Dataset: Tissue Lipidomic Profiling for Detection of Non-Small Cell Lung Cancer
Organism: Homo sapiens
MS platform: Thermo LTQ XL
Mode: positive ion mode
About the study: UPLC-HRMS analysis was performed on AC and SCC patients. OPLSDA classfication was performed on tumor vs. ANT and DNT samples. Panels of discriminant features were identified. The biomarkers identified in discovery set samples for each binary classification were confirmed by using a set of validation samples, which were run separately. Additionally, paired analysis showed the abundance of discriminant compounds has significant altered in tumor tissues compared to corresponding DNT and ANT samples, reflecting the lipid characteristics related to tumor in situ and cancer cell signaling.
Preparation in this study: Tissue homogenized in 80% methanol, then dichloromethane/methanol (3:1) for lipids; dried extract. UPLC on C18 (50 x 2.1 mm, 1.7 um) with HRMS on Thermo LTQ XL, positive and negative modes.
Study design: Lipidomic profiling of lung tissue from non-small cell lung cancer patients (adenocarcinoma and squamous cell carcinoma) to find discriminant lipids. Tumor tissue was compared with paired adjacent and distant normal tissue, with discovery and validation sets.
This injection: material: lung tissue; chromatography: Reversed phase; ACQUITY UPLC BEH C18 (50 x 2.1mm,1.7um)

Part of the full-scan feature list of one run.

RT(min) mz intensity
12.46 757.5543 1.6e6
12.46 552.5715 1.5e6
12.46 774.5635 1.0e6
12.46 290.2689 9.0e5
12.46 676.5871 8.0e5
12.48 663.4533 1.0e7
12.48 618.5148 6.4e6
12.48 681.4833 2.2e6
12.48 828.6752 1.7e6
12.48 775.6033 1.5e6
12.48 904.5899 1.3e6
12.48 453.3250 1.2e6
12.48 809.6526 1.2e6
12.48 340.3484 1.1e6
12.48 119.1069 9.5e5
12.48 792.6689 8.5e5
12.48 600.5710 7.7e5
12.50 339.2892 6.6e6
12.50 124.0870 1.2e6
12.50 593.5702 7.9e5
12.50 727.6233 7.7e5
12.52 560.5013 1.7e6
12.52 890.6621 1.3e6
12.52 270.3155 1.0e6
12.52 275.2581 9.9e5
12.52 601.5182 7.6e5
12.54 339.3450 7.0e6
12.54 856.6979 2.6e6
12.54 274.2738 1.8e6
12.54 370.3548 1.4e6
12.54 123.0554 1.2e6
12.56 158.1175 1.0e6
12.58 384.3470 1.1e7
12.58 827.6686 8.8e6
12.58 130.0863 1.1e6
12.60 228.1958 2.5e6
12.60 391.2840 1.0e6
12.60 834.5981 9.8e5
12.62 118.0865 2.2e6
12.62 422.3029 8.2e5
